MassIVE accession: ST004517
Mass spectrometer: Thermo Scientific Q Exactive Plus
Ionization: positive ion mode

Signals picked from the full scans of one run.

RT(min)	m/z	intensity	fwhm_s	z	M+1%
10.19	929.575	5.0e5	4	2	86
10.21	473.630	1.2e6	3	3	64
10.21	467.955	4.8e5	4	-	-
10.23	466.756	3.4e6	5	2	46
10.23	615.712	2.7e6	6	3	98
10.23	458.243	1.7e6	5	2	49
10.23	431.243	1.7e6	6	2	44
10.23	610.037	1.0e6	6	3	74
10.23	932.504	9.6e5	3	1	47
10.23	604.361	9.4e5	5	3	81
10.23	119.085	8.5e5	6	-	-
10.23	422.730	8.0e5	6	2	47
10.23	466.293	7.4e5	5	2	50
10.23	466.544	5.7e5	4	-	-
10.23	598.687	5.5e5	6	3	103
10.23	414.217	5.2e5	6	2	34
10.23	376.232	5.0e5	5	-	-
10.24	472.041	2.6e6	4	2	56
10.24	629.052	2.5e6	4	3	96
10.24	480.805	2.4e6	4	-	-
10.24	476.298	2.3e6	4	2	51
10.24	634.728	2.3e6	4	3	93
10.24	480.554	2.3e6	4	2	50
10.24	472.292	2.3e6	4	-	-
10.24	468.035	2.2e6	4	-	-
10.24	467.785	2.2e6	4	2	52
10.24	476.549	2.0e6	4	-	-
10.24	623.377	1.9e6	4	3	98
10.24	485.563	1.5e6	4	-	-
10.24	481.307	6.0e5	4	-	-
10.24	951.588	5.6e5	3	2	78
10.24	477.050	4.6e5	5	-	-
10.24	472.794	4.4e5	5	-	-
10.25	605.695	5.9e5	6	3	78
10.27	273.076	1.6e6	5	1	16
10.27	460.246	5.0e5	9	2	40
10.28	630.388	2.1e6	6	3	98
10.28	488.306	1.8e6	6	1	7
10.28	477.550	9.8e5	6	-	-
10.28	477.301	9.5e5	6	2	45
10.28	624.712	8.2e5	6	3	94
10.28	488.640	7.3e5	3	-	-
10.28	619.037	7.1e5	5	3	88
10.28	466.316	6.8e5	4	1	27
10.28	613.362	6.6e5	5	3	72
10.28	482.630	4.8e5	3	3	63
10.28	299.139	4.4e5	4	-	-
10.29	655.079	3.6e6	4	3	95
10.29	487.555	2.6e6	4	-	-
10.29	491.561	2.6e6	4	2	59
10.29	483.299	2.5e6	4	-	-
10.29	491.812	2.4e6	4	-	-
10.29	487.304	2.4e6	4	2	57
10.29	478.791	2.3e6	4	2	56
10.29	479.042	2.2e6	4	-	-
10.29	643.728	1.8e6	4	3	106
10.29	496.570	1.7e6	4	-	-
10.29	649.403	1.7e6	4	3	112
10.29	374.181	1.5e6	5	1	16
10.29	483.800	6.6e5	4	-	-
10.29	357.154	6.5e5	4	1	17
10.29	492.313	6.0e5	4	-	-
10.29	488.057	5.6e5	4	-	-
10.29	479.544	5.3e5	4	-	-
10.29	620.372	4.9e5	6	3	89
10.31	483.048	2.4e6	4	2	60
10.31	638.052	1.4e6	4	3	89
10.32	488.769	3.6e6	4	2	42
10.32	480.256	1.7e6	4	2	50
10.32	976.531	5.3e5	5	1	52
10.33	453.256	2.1e6	6	2	39
10.33	645.063	1.8e6	6	3	93
10.33	488.557	1.5e6	6	-	-
10.33	488.807	8.5e5	6	-	-
10.33	444.743	8.5e5	6	2	44
10.33	452.311	7.2e5	7	1	23
10.33	633.712	6.7e5	5	3	69
10.33	639.388	6.7e5	6	3	88
10.33	475.536	5.6e5	5	2	39
10.33	475.787	4.9e5	5	-	-
10.33	479.793	4.9e5	6	2	48
10.33	484.300	4.7e5	6	-	-
10.33	484.050	4.6e5	7	2	47
10.33	480.044	4.5e5	5	1	36
10.33	628.038	4.5e5	6	3	80
10.35	669.754	3.1e6	4	3	96
10.35	502.567	2.9e6	4	2	56
10.35	494.054	2.9e6	4	2	58
10.35	494.305	2.6e6	4	-	-
10.35	502.818	2.6e6	4	2	46
10.35	498.562	2.6e6	4	-	-
10.35	498.311	2.5e6	4	2	62
10.35	489.798	2.3e6	4	2	52
10.35	490.048	2.3e6	4	-	-
10.35	507.576	2.1e6	4	-	-
10.35	658.403	1.4e6	4	3	102
10.35	664.078	1.3e6	4	3	102
10.35	502.981	9.5e5	4	3	128
10.35	494.806	7.2e5	4	-	-
10.35	382.279	6.0e5	11	-	-
10.35	499.063	5.5e5	4	-	-
10.35	491.630	4.5e5	4	3	69
10.36	652.727	1.1e6	4	3	97
10.36	482.259	6.7e5	10	2	56
10.36	490.550	6.7e5	4	-	-
10.36	497.305	5.1e5	4	3	64
10.37	654.063	5.6e5	5	3	96
10.39	499.312	1.7e6	6	2	47
10.39	499.563	1.5e6	6	-	-
10.39	274.143	1.4e6	4	1	17
10.39	659.738	1.3e6	6	3	83
10.39	491.050	7.0e5	4	-	-
10.39	495.307	6.2e5	5	-	-
10.39	495.056	6.0e5	6	2	60
10.39	486.543	5.8e5	5	2	63
10.39	486.794	5.7e5	5	-	-
10.39	490.800	5.4e5	6	2	57
10.39	482.287	5.4e5	6	2	52
10.39	648.388	4.7e5	5	3	93
10.40	505.311	3.6e6	3	-	-
10.40	505.061	3.5e6	3	2	53
10.40	513.574	3.5e6	3	2	53
10.40	513.825	3.4e6	3	-	-
10.40	510.782	3.2e6	4	2	48
10.40	501.055	3.2e6	3	-	-
10.40	500.804	3.1e6	3	2	50
10.40	509.317	3.1e6	3	2	68
10.40	509.568	3.0e6	3	-	-
10.40	684.429	2.7e6	3	3	83
10.40	518.582	2.1e6	3	-	-
10.40	502.269	1.6e6	4	2	54
10.40	673.078	1.2e6	3	3	98
10.40	678.754	1.2e6	3	3	97
10.40	353.247	9.8e5	4	1	22
10.40	667.403	9.0e5	3	3	104
10.40	514.326	8.1e5	3	-	-
10.40	510.069	7.5e5	3	1	50
10.40	501.557	7.3e5	4	-	-
10.40	505.813	7.1e5	4	-	-
10.40	302.232	6.4e5	4	-	-
10.40	482.537	5.0e5	5	-	-
10.41	517.656	9.8e5	3	3	77
10.41	511.981	4.6e5	5	-	-
10.43	674.414	9.7e5	6	3	85
10.44	510.570	1.8e6	6	-	-
10.44	497.800	6.3e5	5	-	-
10.44	506.063	6.2e5	6	2	63
10.44	502.057	6.0e5	5	-	-
10.44	497.549	5.9e5	5	2	67
10.44	506.311	5.7e5	5	3	54
10.44	501.806	5.5e5	6	2	55
10.44	493.544	5.3e5	5	-	-
10.44	420.259	4.9e5	5	1	21
10.44	493.294	4.9e5	6	2	60
10.45	516.318	3.5e6	3	1	20
10.45	520.324	3.3e6	3	2	58
10.45	524.831	3.2e6	4	-	-
10.45	520.575	3.1e6	4	-	-
10.45	516.067	3.1e6	4	2	63
10.45	511.811	3.0e6	3	2	62
10.45	524.580	3.0e6	4	2	59
10.45	512.061	2.8e6	4	-	-
10.45	699.105	1.9e6	3	3	95
10.45	529.589	1.7e6	4	-	-
10.45	516.820	8.9e5	3	2	78
10.45	525.333	8.8e5	3	-	-
10.45	521.076	8.6e5	3	-	-
10.45	504.273	8.3e5	8	2	47
10.45	693.429	7.9e5	4	3	119
10.45	687.754	7.8e5	4	3	120
10.45	512.563	7.5e5	4	-	-
10.45	682.078	7.2e5	3	3	92
10.45	493.399	6.8e5	2	-	-
10.48	532.795	2.5e6	4	2	59
10.48	521.326	2.1e6	6	2	60
10.48	521.576	1.9e6	6	-	-
10.48	689.089	7.3e5	6	3	101
10.48	532.666	6.9e5	4	3	60
10.48	504.550	6.1e5	4	-	-
10.48	522.078	5.7e5	6	-	-
10.48	526.656	4.7e5	3	3	62
10.48	520.981	4.4e5	4	-	-
10.49	535.838	3.4e6	4	-	-
10.49	527.325	3.4e6	3	-	-
10.49	527.074	3.3e6	3	2	59
10.49	531.581	3.3e6	3	-	-
10.49	531.330	3.2e6	3	2	66
10.49	535.587	3.2e6	3	2	69
10.49	523.068	3.0e6	3	-	-
10.49	522.817	2.8e6	3	2	65
10.49	540.596	2.3e6	4	-	-
10.49	524.282	1.5e6	5	2	51
10.49	713.780	1.4e6	4	3	109
10.49	536.339	1.0e6	3	-	-
10.49	532.083	9.9e5	3	-	-
10.49	523.570	8.7e5	3	-	-
10.49	527.826	7.8e5	4	-	-
10.49	504.300	7.5e5	6	2	56
10.49	513.064	7.2e5	5	-	-
10.49	508.556	7.2e5	5	2	62
10.49	508.807	6.9e5	5	-	-
10.49	708.105	6.0e5	3	3	105
10.49	513.314	5.5e5	4	2	65
10.49	702.429	5.3e5	3	3	129
10.49	696.754	5.1e5	3	3	90
10.52	418.207	1.9e6	4	1	20
10.52	703.764	5.2e5	6	3	114
10.52	489.271	4.7e5	6	2	40
10.53	532.583	2.1e6	6	-	-
10.53	532.833	1.2e6	6	-	-
10.53	528.326	9.0e5	4	-	-
10.53	526.285	8.3e5	9	2	57
10.53	519.563	7.4e5	5	2	55
10.53	528.076	7.4e5	6	2	59
10.53	524.070	7.1e5	5	1	50
10.53	515.557	6.8e5	5	1	22
10.53	515.306	6.8e5	7	2	44
10.53	523.819	6.5e5	6	2	51
10.53	519.814	6.4e5	5	-	-
10.53	533.084	5.5e5	6	-	-
10.53	541.331	5.4e5	6	3	76
10.55	538.331	3.7e6	3	-	-
10.55	546.844	3.3e6	4	2	43
10.55	546.593	3.2e6	4	2	63
10.55	534.074	3.0e6	4	2	34
10.55	542.588	3.0e6	4	2	37
10.55	542.337	3.0e6	3	2	65
10.55	538.080	2.9e6	4	2	72
10.55	533.823	2.6e6	3	2	72
10.55	551.602	2.4e6	4	-	-
10.55	538.832	1.0e6	3	-	-
10.55	728.455	1.0e6	4	3	114
10.55	547.007	9.3e5	4	3	155
10.56	554.808	2.5e6	5	2	57
10.56	546.295	1.4e6	4	2	47
10.56	718.440	4.5e5	6	3	93
10.57	543.589	1.9e6	6	-	-
10.57	530.569	6.6e5	5	2	76
10.57	526.313	6.4e5	5	2	70
10.57	544.091	5.4e5	6	-	-
10.59	549.337	3.7e6	3	1	23
10.59	545.081	3.3e6	3	-	-
10.59	553.594	3.2e6	4	2	34
10.59	557.851	3.2e6	4	2	34
10.59	549.087	3.2e6	3	2	72
10.59	544.830	3.1e6	3	2	60
10.59	553.343	3.1e6	3	2	72
10.59	557.600	3.0e6	3	2	76
10.59	562.609	2.3e6	4	-	-
10.59	424.305	2.3e6	4	1	27
10.59	389.268	2.0e6	4	1	25
10.59	549.839	1.2e6	3	2	71
10.59	545.582	1.0e6	3	-	-
10.59	429.260	1.0e6	5	1	23
10.59	530.820	9.7e5	4	1	18
10.59	539.333	8.9e5	6	-	-
10.59	743.131	8.2e5	4	3	139
10.59	830.576	8.1e5	3	1	60
10.59	526.563	7.2e5	5	-	-
10.59	535.076	6.7e5	5	1	54
10.59	835.531	5.9e5	3	1	51
10.59	371.258	4.6e5	4	1	36
10.60	548.298	8.2e5	8	2	53
10.61	519.797	1.2e6	5	2	34
10.61	511.283	4.4e5	6	2	39
10.63	568.857	3.5e6	3	-	-
10.63	556.087	3.5e6	3	2	34
10.63	560.093	3.2e6	3	2	69
10.63	560.344	3.2e6	3	-	-
10.63	564.350	3.0e6	3	2	69
10.63	564.601	3.0e6	3	-	-
10.63	568.606	2.9e6	3	2	75
10.63	555.837	2.6e6	3	2	89
10.63	554.596	2.2e6	6	-	-
10.63	554.345	2.1e6	6	2	56
10.63	550.088	1.0e6	6	2	43
10.63	565.102	9.9e5	3	-	-
10.63	545.832	9.4e5	6	2	60
10.63	560.846	9.3e5	3	-	-
10.63	546.083	8.8e5	4	-	-
10.63	569.359	8.4e5	4	-	-
10.63	541.575	8.0e5	5	2	51
10.63	757.806	7.5e5	3	3	110
10.63	541.827	7.1e5	5	-	-
10.63	555.097	7.0e5	6	-	-
10.63	537.321	6.8e5	6	2	86
10.63	537.570	6.7e5	5	-	-
10.64	576.821	2.5e6	4	2	53
10.64	568.308	1.4e6	4	2	61
10.65	576.693	6.9e5	3	-	-
10.67	579.864	3.1e6	4	-	-
10.67	571.351	2.8e6	4	-	-
10.67	579.613	2.6e6	4	2	74
10.67	584.622	2.5e6	4	-	-
10.67	575.607	2.5e6	4	-	-
10.67	575.357	2.5e6	4	2	75
10.67	567.094	2.4e6	4	-	-
10.67	565.602	2.3e6	6	-	-
10.67	576.358	2.1e6	7	1	12
10.67	566.843	2.1e6	4	2	74
10.67	565.352	2.1e6	6	2	66
10.67	580.366	8.7e5	4	-	-
10.67	195.138	8.4e5	11	1	14
10.67	561.095	8.1e5	6	2	58
10.67	576.109	8.0e5	4	-	-
10.67	561.346	7.4e5	6	-	-
10.67	567.596	7.4e5	4	-	-
10.67	772.481	7.3e5	3	3	91
10.67	556.839	7.0e5	6	2	64
10.67	552.582	6.8e5	6	2	71
10.67	566.104	6.8e5	5	-	-
10.67	552.833	6.4e5	5	-	-
10.67	548.326	6.1e5	6	2	75
10.67	557.090	6.0e5	6	-	-
10.67	548.576	5.4e5	6	1	23
10.67	230.175	4.8e5	10	-	-
10.68	571.100	2.4e6	4	2	75
10.68	570.311	8.4e5	7	2	60
10.68	571.852	7.8e5	4	2	85
10.68	558.090	4.6e5	6	-	-
10.69	163.039	2.1e6	6	1	8
10.69	522.342	5.5e5	3	-	-
10.71	590.870	2.5e6	4	2	52
10.71	595.628	2.3e6	4	-	-
10.71	590.619	2.1e6	4	2	69
10.71	582.357	2.1e6	4	-	-
10.71	586.614	2.0e6	4	2	38
10.71	586.362	1.9e6	4	2	75
10.71	578.100	1.9e6	4	-	-
10.71	576.609	1.8e6	6	-	-
10.71	582.106	1.8e6	4	2	82
10.71	598.834	1.8e6	5	2	63
10.71	576.860	1.2e6	6	-	-
10.71	590.321	1.1e6	4	2	52
10.71	582.859	7.1e5	4	-	-
10.71	591.033	7.1e5	3	-	-
10.71	567.846	6.5e5	6	2	68
10.71	578.602	6.4e5	4	-	-
10.71	568.096	5.9e5	6	-	-
10.71	466.087	5.9e5	4	-	-
10.71	559.332	5.8e5	6	2	72
10.71	559.583	5.5e5	5	-	-
10.71	563.589	5.5e5	5	2	89
10.71	787.157	5.0e5	4	3	122
10.71	577.111	4.9e5	6	-	-
10.71	469.492	4.7e5	3	-	-
10.71	462.481	4.6e5	4	-	-
10.72	462.233	2.0e6	5	1	24
10.72	577.849	1.6e6	4	2	77
10.72	462.682	6.5e5	4	-	-
10.72	563.840	5.6e5	4	1	23
10.75	601.877	2.1e6	4	-	-
10.75	593.364	2.0e6	4	-	-
10.75	606.635	1.9e6	4	-	-
10.75	597.620	1.9e6	4	2	37
10.75	601.626	1.9e6	4	2	76
10.75	589.107	1.7e6	4	2	36
10.75	593.113	1.7e6	4	2	75
10.75	587.615	1.7e6	6	-	-
10.75	597.369	1.6e6	4	2	92
10.75	587.365	1.5e6	6	2	76
10.75	588.856	1.5e6	4	2	78
10.75	488.513	8.2e5	3	-	-
10.75	471.487	7.5e5	4	-	-
10.75	583.359	6.9e5	6	-	-
10.75	574.846	6.6e5	5	-	-
10.75	474.892	6.3e5	4	-	-
10.75	474.692	6.3e5	4	-	-
10.75	574.595	6.2e5	5	2	74
10.75	602.379	6.1e5	4	-	-
10.75	578.852	6.0e5	6	2	73
10.75	579.103	5.6e5	5	-	-
10.75	488.714	5.5e5	4	-	-
10.75	593.865	5.4e5	4	-	-
10.75	488.313	5.4e5	5	-	-
10.75	478.298	5.3e5	6	-	-
10.75	471.287	4.9e5	4	-	-
10.75	588.117	4.9e5	6	-	-
10.75	471.688	4.6e5	4	-	-
10.75	478.498	4.5e5	3	-	-
10.75	481.703	4.5e5	4	-	-
10.75	475.093	4.4e5	4	-	-
10.76	563.823	9.1e5	5	-	-
10.76	554.808	7.9e5	6	1	22
10.76	592.324	7.6e5	8	2	51
10.76	570.589	5.4e5	5	-	-
10.76	570.339	5.0e5	5	2	67
10.77	620.847	1.7e6	4	2	67
10.77	612.334	1.1e6	5	2	74
10.79	616.889	3.5e6	4	2	85
10.79	497.319	1.9e6	3	-	-
10.79	497.118	1.8e6	3	-	-
10.79	612.884	1.7e6	4	1	7
10.79	617.641	1.5e6	4	-	-
10.79	604.370	1.5e6	4	2	37
10.79	608.627	1.5e6	4	2	38
10.79	598.622	1.5e6	6	2	36
10.79	612.633	1.4e6	4	2	88
10.79	600.114	1.4e6	4	2	43
10.79	598.371	1.3e6	6	2	81
